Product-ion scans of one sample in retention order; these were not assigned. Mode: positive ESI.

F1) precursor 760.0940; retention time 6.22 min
86.098  26
125.000  56
166.062  10
184.073  1000
185.076  252
186.078  22
497.343  11
757.146  33

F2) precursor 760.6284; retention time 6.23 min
86.098  26
125.000  59
184.073  1000
185.076  572
186.077  312
497.343  22
498.346  20
758.147  124

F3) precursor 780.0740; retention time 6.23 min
184.074  390
185.078  55
502.327  38
575.494  142
597.485  602
721.481  758
758.562  612
759.570  1000
760.572  469
760.610  73

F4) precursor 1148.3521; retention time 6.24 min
184.072  40
502.331  13
575.501  10
597.477  23
721.475  57
721.507  22
758.569  669
759.563  29
780.547  1000
781.528  11
781.559  26
1148.336  296

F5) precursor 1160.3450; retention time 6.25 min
184.071  48
597.503  33
598.503  15
721.455  22
721.488  31
758.568  483
759.574  11
780.550  1000
781.549  325
782.559  250
782.607  28
804.520  95
804.554  248
805.568  63

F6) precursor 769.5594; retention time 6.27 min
146.983  14
184.073  331
185.077  26
478.336  17
502.331  20
575.482  10
575.504  23
597.482  100
600.500  22
628.540  19
721.476  118
758.567  1000
759.576  22

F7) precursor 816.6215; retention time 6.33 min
184.073  147
758.567  1000

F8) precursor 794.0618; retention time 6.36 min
184.074  265
185.080  34
611.498  13
721.451  20
780.543  48
780.572  10
781.531  48
781.601  30
783.082  20
784.582  484
784.614  174
785.588  1000
786.591  618
794.053  100

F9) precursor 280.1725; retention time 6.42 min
65.045  18
94.036  13
121.029  45
122.031  35
149.023  1000
150.026  939
205.083  54
206.089  204

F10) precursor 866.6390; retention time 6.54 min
184.071  101
464.337  10
735.569  30
807.506  15
808.582  1000
810.579  17
810.612  25
848.635  11
866.637  380

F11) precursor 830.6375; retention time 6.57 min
184.072  123
625.521  13
647.506  49
743.560  22
743.592  14
771.486  98
771.567  13
772.580  1000
830.631  223

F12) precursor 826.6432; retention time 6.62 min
184.071  144
186.077  16
766.587  29
768.585  1000
768.643  14
826.637  750

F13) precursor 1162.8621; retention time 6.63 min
723.474  53
724.481  51
760.578  83
761.567  37
761.603  39
768.578  33
770.616  40
775.574  27
780.574  27
782.561  849
783.560  232
783.585  195
783.655  20
1162.859  1000

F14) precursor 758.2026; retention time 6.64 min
86.098  14
124.999  24
184.073  1000
185.075  45
739.612  23
740.620  14

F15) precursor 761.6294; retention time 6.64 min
86.098  42
125.000  95
166.062  20
184.073  1000
184.856  31
184.963  60
185.076  381
496.341  39
497.341  53
505.346  24
578.521  32
759.159  204

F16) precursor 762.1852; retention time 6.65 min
86.097  22
125.000  50
184.073  1000
185.076  227
186.077  35
759.159  23
760.165  11

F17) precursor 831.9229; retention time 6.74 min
184.071  851
649.504  113
649.538  90
772.539  102
772.581  359
773.501  280
773.572  112
773.617  121
786.556  117
786.601  554
810.597  725
811.602  1000
812.604  129
812.624  162

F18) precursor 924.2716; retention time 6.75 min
223.062  19
267.000  28
281.051  56
297.085  18
341.018  77
355.069  258
371.101  220
429.089  200
445.117  149
503.107  31
519.139  26
651.140  13
889.230  139
924.268  1000

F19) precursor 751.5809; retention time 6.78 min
203.181  49
361.274  828
362.278  1000
364.257  64
365.265  46
387.292  113
388.293  161
390.276  649
391.281  540
484.285  56
485.278  91
609.520  57
610.525  765
733.515  50

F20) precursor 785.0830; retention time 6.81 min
124.997  23
125.003  16
184.073  1000
184.845  16
185.073  55
520.327  60
760.591  49
761.598  16
766.660  16
782.066  16
782.567  104
783.549  33

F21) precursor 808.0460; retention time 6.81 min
146.985  42
184.072  519
185.074  93
186.084  28
603.530  59
625.513  141
749.497  309
749.546  19
786.605  625
787.539  19
787.600  1000
787.651  97
788.596  576
789.584  39

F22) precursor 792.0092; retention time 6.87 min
184.074  64
185.076  21
186.076  27
341.311  14
606.581  12
651.532  1000
652.538  14
749.542  13
775.637  15
780.600  11
786.572  10
786.615  32
787.601  16

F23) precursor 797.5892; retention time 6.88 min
184.073  1000
185.076  123
625.512  58
749.507  80
786.596  646
795.068  48

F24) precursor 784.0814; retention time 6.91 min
125.000  31
184.073  1000
185.081  128
502.336  30
600.499  34
724.493  17
781.600  21
782.089  21

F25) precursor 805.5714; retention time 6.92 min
184.072  110
185.079  44
186.077  17
502.312  22
506.349  24
603.561  13
622.493  16
622.552  39
665.458  13
746.510  109
747.574  39
747.614  85
787.641  14
805.579  1000

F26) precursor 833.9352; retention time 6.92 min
184.072  143
489.241  11
628.522  26
649.505  27
650.519  133
650.556  13
650.586  22
746.605  15
774.514  135
774.554  24
774.598  51
774.626  15
775.599  1000
808.565  21

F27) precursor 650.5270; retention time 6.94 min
133.093  119
217.191  47
235.209  79
339.293  468
615.495  1000
615.536  192
633.493  130
633.525  162
650.521  493

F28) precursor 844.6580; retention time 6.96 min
184.073  134
786.601  1000

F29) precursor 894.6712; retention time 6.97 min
184.073  100
528.346  11
629.534  14
796.650  29
796.683  48
810.608  19
811.629  14
814.708  14
836.619  1000
876.659  15
876.695  62
894.662  484

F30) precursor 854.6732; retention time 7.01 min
184.072  104
796.619  1000
854.664  218

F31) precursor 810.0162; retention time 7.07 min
86.101  22
124.997  32
184.073  1000
626.511  59
626.553  39
725.530  34
750.511  82
750.539  45
782.622  22
784.582  170
785.561  49
785.585  29

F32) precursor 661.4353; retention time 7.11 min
252.265  6
264.265  6
381.113  11
437.188  35
493.256  120
549.311  101
605.354  41
605.375  184
661.444  1000

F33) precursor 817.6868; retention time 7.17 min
184.073  207
465.343  19
741.619  14
758.508  10
758.550  15
759.570  29
759.637  479
759.767  6
761.592  13
785.604  18
799.666  18
799.690  8
815.016  12
817.678  1000

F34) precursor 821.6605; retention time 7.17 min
184.073  322
185.075  49
762.596  100
763.604  1000

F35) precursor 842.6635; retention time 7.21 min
184.073  103
185.078  10
186.077  10
369.359  7
783.534  8
784.578  10
784.607  8
786.596  317
839.962  9
842.654  1000

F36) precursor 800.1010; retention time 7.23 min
86.096  32
124.997  55
146.983  47
184.073  881
185.078  88
627.519  64
628.535  183
752.516  24
752.533  94
788.619  1000
789.586  265
789.621  379
789.676  72
790.635  96

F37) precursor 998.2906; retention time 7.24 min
223.063  12
266.999  21
281.050  52
297.083  11
341.018  60
355.069  179
371.101  187
415.034  12
429.086  140
445.118  127
503.109  72
519.132  24
963.246  115
998.287  1000

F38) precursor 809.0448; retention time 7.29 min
184.072  124
580.546  80
624.573  115
625.571  789
627.547  44
748.555  95
749.564  1000
750.577  49
751.507  51
783.606  47
783.638  68
784.589  48
789.627  48
789.652  43

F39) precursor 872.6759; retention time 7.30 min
184.074  168
439.271  64
785.654  44
814.630  1000

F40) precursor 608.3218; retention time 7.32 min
225.056  20
261.222  33
279.115  27
280.113  42
281.119  29
311.258  40
313.272  148
335.258  64
336.181  26
337.181  26
337.271  38
573.487  580
591.497  141
608.323  1000

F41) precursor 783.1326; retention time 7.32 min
184.072  1000
185.081  48
480.822  117
599.546  43
599.591  131
641.582  225
723.534  143
723.560  239
724.548  143
724.603  96

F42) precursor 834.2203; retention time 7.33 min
223.066  42
266.999  27
281.050  58
341.018  60
355.070  260
371.101  260
429.087  125
445.118  169
650.585  194
651.591  76
774.580  245
775.572  109
832.022  25
834.222  1000

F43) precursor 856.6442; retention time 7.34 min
184.073  127
219.174  10
761.505  12
773.524  8
786.599  12
791.539  26
796.649  8
797.483  6
797.579  6
798.637  220
798.685  8
839.580  6
848.663  10
856.639  1000

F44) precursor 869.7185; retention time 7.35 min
184.072  176
782.572  14
811.659  1000
812.596  14
813.620  122

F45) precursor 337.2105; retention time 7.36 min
59.063  1000
279.087  154
337.214  562

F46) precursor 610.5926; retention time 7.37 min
59.064  89
313.269  22
313.285  15
314.287  133
315.285  74
336.256  76
337.271  99
337.283  46
339.278  31
575.494  1000
593.494  30
593.512  182

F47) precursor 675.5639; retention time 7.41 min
59.063  268
429.359  24
675.563  1000

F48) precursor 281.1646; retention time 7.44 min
93.035  12
121.029  39
122.031  35
123.029  23
123.038  17
149.023  599
150.026  811
151.028  1000
205.087  43
206.088  89
207.089  192
281.166  284

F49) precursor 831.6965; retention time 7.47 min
184.073  185
772.612  6
773.648  280
813.680  8
831.689  1000

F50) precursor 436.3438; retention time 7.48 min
113.129  85
149.020  441
167.038  165
377.125  402
391.282  315
391.302  94
419.320  130
436.339  1000

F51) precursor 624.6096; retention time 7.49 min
59.061  83
327.246  94
327.270  68
379.284  201
435.354  39
435.374  59
463.389  81
491.414  125
575.533  124
589.482  137
589.510  46
589.535  349
589.562  80
624.603  1000

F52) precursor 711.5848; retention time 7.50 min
59.065  48
670.233  107
676.529  538
711.587  1000

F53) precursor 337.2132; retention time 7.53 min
59.063  1000
149.140  30
279.085  87

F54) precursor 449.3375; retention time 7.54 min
59.064  596
410.306  72
419.315  236
419.807  42
449.336  1000

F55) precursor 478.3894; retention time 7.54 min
88.076  33
88.114  1000
167.989  37
281.055  36
337.279  13
396.408  28
396.439  57
443.264  15
476.887  16
478.384  955

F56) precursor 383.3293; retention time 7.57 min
81.069  11
103.134  12
161.132  8
215.024  9
301.142  201
327.076  66
365.143  6
365.318  38
383.330  1000

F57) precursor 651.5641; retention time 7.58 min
59.059  106
59.066  276
633.615  696
651.572  1000

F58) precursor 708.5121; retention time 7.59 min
327.079  7
383.135  12
439.203  35
495.267  168
551.323  190
607.390  293
663.452  620
706.245  11
708.512  1000

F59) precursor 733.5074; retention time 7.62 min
71.062  113
341.299  10
733.510  1000

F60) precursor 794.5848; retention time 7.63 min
86.096  5
132.115  25
132.139  171
184.075  76
446.975  24
611.585  28
614.581  21
653.592  15
699.273  15
735.579  23
735.610  23
787.669  96
794.591  1000

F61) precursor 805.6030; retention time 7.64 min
143.120  41
143.156  206
184.069  54
385.277  177
386.277  173
386.302  21
421.309  22
421.328  55
641.624  18
643.649  36
664.567  83
805.595  1000

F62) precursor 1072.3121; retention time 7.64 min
266.998  16
281.051  48
297.082  12
341.017  49
355.069  182
371.100  183
415.041  12
429.087  114
445.119  120
503.108  51
519.137  24
577.125  13
1037.265  112
1072.303  1000

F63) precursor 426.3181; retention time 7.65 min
162.945  151
264.264  230
264.277  34
417.307  322
426.324  1000

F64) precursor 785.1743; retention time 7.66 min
184.076  1000

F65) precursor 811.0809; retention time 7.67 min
146.980  16
184.076  64
365.369  27
605.623  17
626.580  91
626.620  22
627.590  693
628.595  24
750.573  116
750.618  56
751.582  1000
752.578  22
752.599  27
808.045  20

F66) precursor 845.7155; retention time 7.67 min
184.074  135
787.670  1000
845.721  191

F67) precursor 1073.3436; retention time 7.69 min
281.051  281
341.016  320
342.017  160
355.072  973
356.071  521
371.101  905
372.102  464
429.090  574
430.089  457
445.117  585
446.127  420
503.113  227
504.113  264
1038.268  1000

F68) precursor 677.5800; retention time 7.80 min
59.061  28
59.068  59
579.513  161
579.539  243
659.525  26
677.585  1000

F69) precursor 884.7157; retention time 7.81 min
184.074  121
824.048  20
824.687  54
825.585  20
825.635  34
825.670  20
826.664  1000
884.713  312

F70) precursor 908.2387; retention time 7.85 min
207.032  7
223.063  10
267.000  21
281.050  53
297.083  20
341.017  46
355.070  162
371.100  169
429.090  87
445.115  110
503.104  15
519.134  11
850.677  35
908.235  1000

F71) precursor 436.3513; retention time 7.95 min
59.063  31
88.108  38
149.024  570
167.039  157
261.044  295
279.159  271
347.165  151
377.144  237
391.270  321
391.289  631
436.356  1000

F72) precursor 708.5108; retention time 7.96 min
336.189  13
429.236  20
439.193  50
495.264  130
495.297  13
551.323  145
551.350  82
577.526  17
607.394  261
648.446  30
663.452  653
667.251  89
673.629  87
708.506  1000

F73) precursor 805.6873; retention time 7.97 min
143.154  84
184.073  103
185.073  45
186.074  46
413.264  31
414.263  51
415.271  13
622.484  28
745.492  13
746.485  14
762.558  33
770.641  27
787.684  15
805.691  1000

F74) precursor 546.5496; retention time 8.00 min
89.060  110
133.083  42
133.087  63
151.096  312
165.097  94
177.109  122
247.197  154
333.305  67
347.329  91
403.228  98
529.371  590
546.551  1000

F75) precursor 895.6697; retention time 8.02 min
184.070  13
301.141  173
616.536  12
617.511  1000
895.681  400

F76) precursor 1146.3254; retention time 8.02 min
221.084  12
266.997  18
281.052  49
341.017  54
355.070  179
371.101  163
429.089  148
445.120  128
503.107  53
519.137  28
577.128  14
1095.260  15
1111.294  153
1146.328  1000

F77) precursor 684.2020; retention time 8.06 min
147.066  15
207.032  29
221.083  46
266.998  21
281.050  29
295.104  13
341.018  172
355.070  112
400.983  22
429.090  264
445.120  7
475.008  9
489.059  8
684.203  1000

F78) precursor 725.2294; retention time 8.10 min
59.064  116
335.118  191
552.355  61
643.507  154
643.534  413
643.563  216
664.481  45
665.456  157
665.477  67
666.493  22
725.221  1000

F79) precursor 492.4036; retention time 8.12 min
102.128  1000
149.063  83
383.037  89
391.266  358
410.423  92
457.165  145
475.410  197
492.400  735

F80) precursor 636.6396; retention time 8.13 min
250.257  79
252.265  68
264.263  397
282.281  36
337.276  79
339.289  125
600.593  123
601.511  386
601.550  53
601.578  35
603.530  53
618.616  1000
619.538  89
636.648  310

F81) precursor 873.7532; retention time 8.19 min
184.072  157
797.687  10
815.700  1000
873.754  191

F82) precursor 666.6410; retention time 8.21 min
264.269  33
282.281  30
300.293  31
337.277  39
369.340  55
498.262  17
554.316  17
609.389  27
618.603  26
630.610  23
631.559  207
648.631  281
649.577  16
666.639  1000

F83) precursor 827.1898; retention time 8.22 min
184.072  284
633.619  22
654.616  188
654.637  66
655.603  105
778.603  256
778.635  24
779.563  12
779.605  157
779.638  36
797.722  37
815.701  1000
816.699  746
827.187  398

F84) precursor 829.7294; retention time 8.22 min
184.074  405
185.073  38
264.266  82
265.270  48
619.622  47
630.609  22
630.643  21
631.623  278
648.627  73
649.627  344
667.639  31
762.631  31
811.682  1000
821.714  59

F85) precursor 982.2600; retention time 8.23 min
223.062  10
266.998  22
281.050  41
297.084  16
341.019  41
355.069  171
371.102  158
415.031  8
429.089  79
445.119  125
503.115  15
519.136  30
900.692  8
982.258  1000

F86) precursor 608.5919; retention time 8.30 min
224.236  21
236.236  292
250.253  50
254.245  30
264.266  20
354.372  16
552.332  24
560.574  26
572.570  77
590.585  1000
591.344  16
591.555  19
591.591  24
608.597  370

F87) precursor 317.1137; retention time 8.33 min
59.060  16
69.072  6
88.115  21
102.090  14
210.990  30
256.970  145
258.259  22
259.171  11
282.250  57
299.190  47
317.115  1000

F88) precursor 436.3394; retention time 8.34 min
88.112  38
113.138  54
149.024  978
167.032  78
217.056  216
261.043  261
279.163  245
377.136  177
391.282  1000
391.312  120
395.136  151
419.306  124
419.329  155
419.342  93

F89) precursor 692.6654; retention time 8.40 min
59.063  25
280.264  18
301.142  353
302.139  189
369.344  66
397.316  17
413.266  724
414.269  1000
577.508  52
634.612  41
657.663  42
660.631  22
675.685  22
692.663  596

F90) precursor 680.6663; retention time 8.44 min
59.063  35
381.298  32
383.140  13
383.314  35
439.206  45
463.374  23
491.408  16
495.267  199
519.439  21
551.327  234
603.536  12
607.389  332
663.451  1000
680.665  370

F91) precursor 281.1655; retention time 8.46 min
57.070  11
65.038  17
94.035  10
121.031  44
122.029  19
123.040  13
149.022  540
150.026  792
151.027  1000
205.090  75
206.087  85
207.092  193
264.121  14

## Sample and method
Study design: Lipidomics of HuH-7_Lok liver cells with stable overexpression of NAFLD-associated genes (TM6SF2 wild type and E167K variant) or antisense knockdown, grown in delipidated serum medium and loaded with oleic acid. The design compares variant and wild-type overexpression with vector controls, and knockdown with scrambled controls.
Method: positive mode QTOF
Run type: pooled QC
Data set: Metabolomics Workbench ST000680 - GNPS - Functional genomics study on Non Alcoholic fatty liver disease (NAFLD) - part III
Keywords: Metabolomics Workbench, ST000680, MS analysis
